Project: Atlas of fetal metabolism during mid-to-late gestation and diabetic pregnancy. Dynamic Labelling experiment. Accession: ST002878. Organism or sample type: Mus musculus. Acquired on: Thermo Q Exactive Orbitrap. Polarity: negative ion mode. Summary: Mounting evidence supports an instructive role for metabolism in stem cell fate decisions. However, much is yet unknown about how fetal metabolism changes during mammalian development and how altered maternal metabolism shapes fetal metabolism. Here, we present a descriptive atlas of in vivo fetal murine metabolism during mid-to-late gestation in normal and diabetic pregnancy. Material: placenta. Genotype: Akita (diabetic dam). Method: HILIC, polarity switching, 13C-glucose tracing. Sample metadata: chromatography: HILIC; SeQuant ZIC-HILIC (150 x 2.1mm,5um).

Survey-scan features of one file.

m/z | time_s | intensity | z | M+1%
240.142 | 1336 | 1.8e4 | - | -
234.956 | 1336 | 1.3e4 | - | -
377.840 | 1336 | 1.1e4 | - | -
376.859 | 1339 | 9.9e4 | 1 | 19
358.847 | 1339 | 1.2e4 | - | -
94.995 | 1339 | 1.2e4 | - | -
143.033 | 1339 | 1.1e4 | - | -
174.029 | 1339 | 1.0e4 | - | -
207.112 | 1339 | 9.3e3 | - | -
398.838 | 1342 | 1.5e4 | - | -
469.976 | 1342 | 9.9e3 | - | -
416.852 | 1346 | 3.3e4 | - | -
138.054 | 1346 | 1.7e4 | - | -
442.829 | 1346 | 1.5e4 | - | -
542.788 | 1346 | 1.4e4 | - | -
103.002 | 1346 | 9.8e3 | - | -
294.910 | 1349 | 7.3e4 | - | -
276.900 | 1349 | 4.8e4 | - | -
294.922 | 1349 | 1.6e4 | - | -
460.842 | 1349 | 1.5e4 | - | -
290.887 | 1349 | 1.2e4 | - | -
310.884 | 1349 | 1.0e4 | - | -
122.071 | 1349 | 9.6e3 | - | -
147.018 | 1349 | 9.2e3 | - | -
316.892 | 1352 | 5.9e4 | - | -
100.002 | 1352 | 4.8e4 | - | -
342.871 | 1352 | 3.1e4 | - | -
343.869 | 1352 | 2.7e4 | - | -
464.811 | 1352 | 1.8e4 | - | -
604.762 | 1352 | 1.7e4 | - | -
323.872 | 1352 | 1.3e4 | - | -
195.050 | 1352 | 1.3e4 | - | -
582.780 | 1352 | 1.3e4 | - | -
176.081 | 1352 | 1.1e4 | - | -
165.065 | 1352 | 1.1e4 | - | -
482.822 | 1355 | 3.8e4 | - | -
224.914 | 1355 | 1.3e4 | - | -
274.936 | 1355 | 1.2e4 | - | -
382.863 | 1359 | 5.4e4 | - | -
300.915 | 1359 | 3.8e4 | - | -
448.835 | 1359 | 3.7e4 | - | -
120.995 | 1359 | 3.0e4 | - | -
322.891 | 1359 | 2.2e4 | - | -
340.907 | 1359 | 2.2e4 | - | -
363.865 | 1359 | 2.1e4 | - | -
449.832 | 1359 | 2.0e4 | - | -
396.850 | 1359 | 1.9e4 | - | -
588.786 | 1359 | 1.6e4 | - | -
149.034 | 1362 | 4.5e4 | - | -
355.877 | 1362 | 3.8e4 | - | -
94.028 | 1362 | 3.6e4 | - | -
488.826 | 1362 | 2.9e4 | - | -
406.879 | 1362 | 2.4e4 | - | -
366.887 | 1362 | 1.6e4 | - | -
422.856 | 1362 | 1.4e4 | - | -
117.044 | 1362 | 1.2e4 | - | -
106.048 | 1362 | 1.1e4 | - | -
372.892 | 1365 | 5.8e4 | - | -
438.863 | 1365 | 3.1e4 | - | -
412.884 | 1365 | 2.1e4 | - | -
456.833 | 1365 | 1.9e4 | - | -
478.855 | 1368 | 3.3e4 | - | -
136.990 | 1368 | 2.2e4 | - | -
190.061 | 1368 | 2.1e4 | - | -
346.912 | 1368 | 1.9e4 | - | -
127.038 | 1368 | 1.6e4 | - | -
199.096 | 1368 | 1.6e4 | - | -
136.039 | 1368 | 1.6e4 | - | -
230.067 | 1368 | 1.3e4 | - | -
665.776 | 1372 | 1.8e5 | - | -
113.034 | 1372 | 1.6e5 | - | -
579.808 | 1372 | 1.5e5 | - | -
738.754 | 1372 | 1.1e5 | - | -
119.023 | 1372 | 1.1e5 | - | -
99.018 | 1372 | 1.0e5 | - | -
150.029 | 1372 | 1.0e5 | - | -
771.740 | 1372 | 9.4e4 | - | -
139.050 | 1372 | 8.8e4 | - | -
844.718 | 1372 | 8.7e4 | - | -
127.050 | 1372 | 8.7e4 | - | -
166.060 | 1372 | 8.2e4 | - | -
140.045 | 1372 | 7.5e4 | - | -
100.002 | 1372 | 7.0e4 | - | -
141.029 | 1372 | 6.5e4 | - | -
384.874 | 1372 | 5.7e4 | - | -
135.018 | 1372 | 5.3e4 | - | -
178.061 | 1372 | 5.1e4 | - | -
151.050 | 1372 | 5.0e4 | - | -
176.045 | 1372 | 4.3e4 | - | -
205.072 | 1372 | 4.1e4 | - | -
368.382 | 1372 | 4.0e4 | - | -
154.061 | 1372 | 4.0e4 | - | -
193.072 | 1372 | 4.0e4 | - | -
98.034 | 1372 | 3.2e4 | - | -
613.295 | 1372 | 3.1e4 | - | -
177.040 | 1372 | 3.1e4 | - | -
143.045 | 1372 | 2.8e4 | - | -
182.056 | 1372 | 2.7e4 | - | -
147.055 | 1372 | 1.9e4 | - | -
173.081 | 1372 | 1.9e4 | - | -
169.060 | 1372 | 1.5e4 | - | -
192.076 | 1372 | 1.5e4 | - | -
121.039 | 1375 | 1.9e5 | - | -
86.023 | 1375 | 1.9e5 | - | -
111.018 | 1375 | 1.9e5 | - | -
685.771 | 1375 | 1.8e5 | - | -
105.044 | 1375 | 1.8e5 | - | -
107.035 | 1375 | 1.7e5 | - | -
137.034 | 1375 | 1.7e5 | - | -
82.028 | 1375 | 1.6e5 | - | -
108.019 | 1375 | 1.6e5 | - | -
95.023 | 1375 | 1.5e5 | - | -
110.034 | 1375 | 1.5e5 | - | -
80.964 | 1375 | 1.4e5 | - | -
92.024 | 1375 | 1.4e5 | - | -
145.050 | 1375 | 1.3e5 | - | -
130.039 | 1375 | 1.3e5 | - | -
96.008 | 1375 | 1.3e5 | - | -
791.736 | 1375 | 1.2e5 | - | -
163.061 | 1375 | 1.2e5 | - | -
120.055 | 1375 | 1.2e5 | - | -
164.045 | 1375 | 1.2e5 | - | -
123.055 | 1375 | 1.2e5 | - | -
97.039 | 1375 | 1.1e5 | - | -
152.045 | 1375 | 1.1e5 | - | -
150.066 | 1375 | 1.1e5 | - | -
124.050 | 1375 | 1.0e5 | - | -
123.018 | 1375 | 1.0e5 | - | -
114.018 | 1375 | 1.0e5 | - | -
134.984 | 1375 | 1.0e5 | - | -
118.039 | 1375 | 1.0e5 | - | -
72.008 | 1375 | 9.4e4 | - | -
175.061 | 1375 | 9.2e4 | - | -
149.045 | 1375 | 9.1e4 | - | -
162.066 | 1375 | 8.8e4 | - | -
146.034 | 1375 | 8.8e4 | - | -
131.035 | 1375 | 8.7e4 | - | -
133.039 | 1375 | 8.4e4 | - | -
121.050 | 1375 | 8.2e4 | - | -
81.044 | 1375 | 8.1e4 | - | -
138.029 | 1375 | 7.8e4 | - | -
160.050 | 1375 | 7.7e4 | - | -
173.045 | 1375 | 7.5e4 | - | -
897.699 | 1375 | 7.4e4 | - | -
110.023 | 1375 | 7.3e4 | - | -
133.050 | 1375 | 6.8e4 | - | -
161.045 | 1375 | 6.7e4 | - | -
187.061 | 1375 | 6.6e4 | - | -
157.050 | 1375 | 6.5e4 | - | -
120.019 | 1375 | 6.3e4 | - | -
112.039 | 1375 | 6.3e4 | - | -
191.056 | 1375 | 6.2e4 | - | -
116.024 | 1375 | 6.0e4 | - | -
111.055 | 1375 | 5.7e4 | - | -
159.066 | 1375 | 5.7e4 | - | -
155.045 | 1375 | 5.6e4 | - | -
126.029 | 1375 | 5.5e4 | - | -
135.055 | 1375 | 5.4e4 | - | -
202.072 | 1375 | 5.0e4 | - | -
177.077 | 1375 | 5.0e4 | - | -
179.056 | 1375 | 5.0e4 | - | -
147.066 | 1375 | 4.8e4 | - | -
153.029 | 1375 | 4.7e4 | - | -
82.040 | 1375 | 4.7e4 | - | -
100.039 | 1375 | 4.7e4 | - | -
138.066 | 1375 | 4.7e4 | - | -
93.008 | 1375 | 4.6e4 | - | -
115.050 | 1375 | 4.3e4 | - | -
144.055 | 1375 | 4.3e4 | - | -
108.055 | 1375 | 4.1e4 | - | -
84.008 | 1375 | 3.9e4 | - | -
135.030 | 1375 | 3.8e4 | - | -
122.961 | 1375 | 3.6e4 | - | -
203.056 | 1375 | 3.6e4 | - | -
122.023 | 1375 | 3.5e4 | - | -
201.076 | 1375 | 3.3e4 | - | -
180.040 | 1375 | 3.3e4 | - | -
162.029 | 1375 | 3.2e4 | - | -
158.034 | 1375 | 3.2e4 | - | -
87.055 | 1375 | 3.1e4 | - | -
214.072 | 1375 | 3.1e4 | - | -
90.008 | 1375 | 3.0e4 | - | -
151.061 | 1375 | 2.9e4 | - | -
124.039 | 1375 | 2.8e4 | - | -
228.088 | 1375 | 2.8e4 | - | -
127.013 | 1375 | 2.7e4 | - | -
174.066 | 1375 | 2.6e4 | - | -
159.030 | 1375 | 2.5e4 | - | -
180.076 | 1375 | 2.5e4 | - | -
129.029 | 1375 | 2.4e4 | - | -
217.072 | 1375 | 2.4e4 | - | -
188.056 | 1375 | 2.3e4 | - | -
165.077 | 1375 | 2.3e4 | - | -
163.050 | 1375 | 2.3e4 | - | -
216.088 | 1375 | 2.2e4 | - | -
147.030 | 1375 | 2.1e4 | - | -
153.065 | 1375 | 2.1e4 | - | -
404.870 | 1375 | 1.9e4 | - | -
128.070 | 1375 | 1.8e4 | - | -
154.049 | 1375 | 1.6e4 | - | -
